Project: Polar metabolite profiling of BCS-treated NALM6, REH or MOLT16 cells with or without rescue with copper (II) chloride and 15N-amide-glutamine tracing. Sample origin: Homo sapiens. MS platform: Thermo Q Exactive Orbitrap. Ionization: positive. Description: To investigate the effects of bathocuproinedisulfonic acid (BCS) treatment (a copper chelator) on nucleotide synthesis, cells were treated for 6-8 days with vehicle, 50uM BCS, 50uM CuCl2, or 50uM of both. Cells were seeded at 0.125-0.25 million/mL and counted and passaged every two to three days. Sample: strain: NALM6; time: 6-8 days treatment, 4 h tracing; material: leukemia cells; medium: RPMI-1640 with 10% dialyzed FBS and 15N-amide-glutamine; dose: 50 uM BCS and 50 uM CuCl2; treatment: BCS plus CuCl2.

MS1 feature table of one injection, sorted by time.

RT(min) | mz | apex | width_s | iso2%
3.83 | 179.093 | 5.9e5 | 7 | -
3.83 | 154.098 | 5.6e5 | 7 | -
3.83 | 163.098 | 5.2e5 | 7 | -
3.83 | 101.071 | 4.9e5 | 15 | -
3.83 | 112.087 | 4.8e5 | 13 | -
3.83 | 149.082 | 4.7e5 | 9 | -
3.83 | 152.082 | 4.4e5 | 7 | -
3.83 | 97.076 | 4.2e5 | 6 | -
3.83 | 449.967 | 4.2e5 | 64 | -
3.83 | 110.071 | 4.1e5 | 7 | -
3.83 | 166.098 | 4.0e5 | 7 | -
3.83 | 73.076 | 3.9e5 | 17 | -
3.83 | 175.098 | 3.9e5 | 7 | -
3.83 | 193.109 | 3.9e5 | 9 | -
3.83 | 138.066 | 3.5e5 | 6 | -
3.83 | 165.077 | 3.3e5 | 10 | -
3.83 | 123.067 | 3.1e5 | 10 | -
3.83 | 202.109 | 3.1e5 | 7 | -
3.83 | 181.108 | 3.1e5 | 10 | -
3.83 | 170.093 | 3.1e5 | 7 | -
3.83 | 156.077 | 3.0e5 | 9 | -
3.83 | 190.108 | 3.0e5 | 6 | -
3.83 | 139.098 | 3.0e5 | 9 | -
3.83 | 127.087 | 2.8e5 | 9 | -
3.83 | 164.082 | 2.8e5 | 10 | -
3.83 | 167.093 | 2.8e5 | 10 | -
3.83 | 164.093 | 2.7e5 | 9 | -
3.83 | 148.087 | 2.7e5 | 12 | -
3.83 | 126.066 | 2.7e5 | 7 | -
3.83 | 191.093 | 2.6e5 | 12 | -
3.83 | 134.071 | 2.6e5 | 9 | -
3.83 | 155.093 | 2.5e5 | 12 | -
3.83 | 138.103 | 2.4e5 | 10 | -
3.83 | 188.093 | 2.4e5 | 10 | -
3.83 | 150.103 | 2.3e5 | 12 | -
3.83 | 209.103 | 2.3e5 | 13 | -
3.83 | 168.113 | 2.1e5 | 10 | -
3.83 | 128.082 | 2.0e5 | 9 | -
3.83 | 139.087 | 1.9e5 | 9 | -
3.83 | 135.067 | 1.8e5 | 15 | -
3.83 | 182.091 | 1.7e5 | 17 | -
3.83 | 178.098 | 1.7e5 | 15 | -
3.83 | 150.066 | 1.5e5 | 15 | -
3.83 | 115.087 | 1.1e5 | 20 | -
3.83 | 215.103 | 1.0e5 | 35 | -
3.83 | 228.123 | 9.2e4 | 15 | -
3.83 | 153.066 | 9.0e4 | 56 | -
3.83 | 506.256 | 7.9e4 | 107 | -
3.83 | 403.117 | 6.9e4 | 70 | -
3.83 | 267.083 | 5.9e4 | 84 | -
3.83 | 419.112 | 5.7e4 | 12 | -
3.85 | 252.107 | 3.3e5 | 23 | -
3.85 | 257.076 | 1.6e5 | 48 | -
3.85 | 111.493 | 1.4e5 | 64 | -
3.85 | 213.087 | 1.2e5 | 23 | -
3.85 | 283.077 | 1.1e5 | 76 | -
3.85 | 72.044 | 9.3e4 | 113 | -
3.85 | 114.055 | 6.2e4 | 49 | -
3.85 | 488.007 | 6.0e4 | 22 | -
3.88 | 342.026 | 3.3e5 | 20 | -
3.88 | 359.052 | 2.2e5 | 19 | -
3.88 | 324.016 | 2.0e5 | 22 | -
3.88 | 260.075 | 6.8e4 | 60 | -
3.88 | 91.054 | 6.6e4 | 68 | -
3.88 | 90.547 | 6.5e4 | 15 | -
3.88 | 238.089 | 5.3e4 | 20 | -
3.90 | 172.061 | 2.6e5 | 36 | -
3.90 | 162.076 | 2.1e5 | 57 | -
3.90 | 84.044 | 6.1e4 | 50 | -
3.90 | 445.727 | 5.1e4 | 10 | -
3.93 | 150.113 | 2.0e5 | 19 | -
3.93 | 153.114 | 1.3e5 | 10 | -
3.93 | 284.059 | 8.8e4 | 38 | -
3.93 | 315.173 | 7.0e4 | 113 | -
3.93 | 219.174 | 6.4e4 | 70 | -
3.95 | 446.009 | 4.6e5 | 68 | -
3.95 | 448.232 | 6.5e4 | 22 | -
3.98 | 307.266 | 6.0e4 | 17 | -
3.98 | 436.932 | 5.6e4 | 15 | -
3.98 | 764.967 | 5.1e4 | 12 | -
3.98 | 350.155 | 5.1e4 | 33 | -
4.00 | 206.083 | 1.5e5 | 31 | -
4.00 | 155.107 | 6.9e4 | 47 | -
4.00 | 536.166 | 6.3e4 | 76 | -
4.02 | 446.027 | 1.1e5 | 12 | -
4.02 | 167.034 | 5.6e4 | 92 | -
4.05 | 843.939 | 3.2e5 | 42 | -
4.05 | 428.950 | 1.6e5 | 47 | -
4.05 | 284.069 | 1.5e5 | 13 | -
4.05 | 90.547 | 7.9e4 | 7 | -
4.05 | 301.102 | 7.8e4 | 22 | -
4.05 | 316.064 | 5.5e4 | 12 | -
4.07 | 288.070 | 9.2e4 | 17 | -
4.10 | 446.002 | 3.2e5 | 20 | -
4.10 | 414.042 | 1.0e5 | 12 | -
4.10 | 371.313 | 7.1e4 | 35 | -
4.10 | 271.094 | 5.6e4 | 13 | -
4.10 | 112.076 | 5.5e4 | 23 | -
4.10 | 484.254 | 5.2e4 | 23 | -
4.12 | 130.050 | 3.1e5 | 35 | -
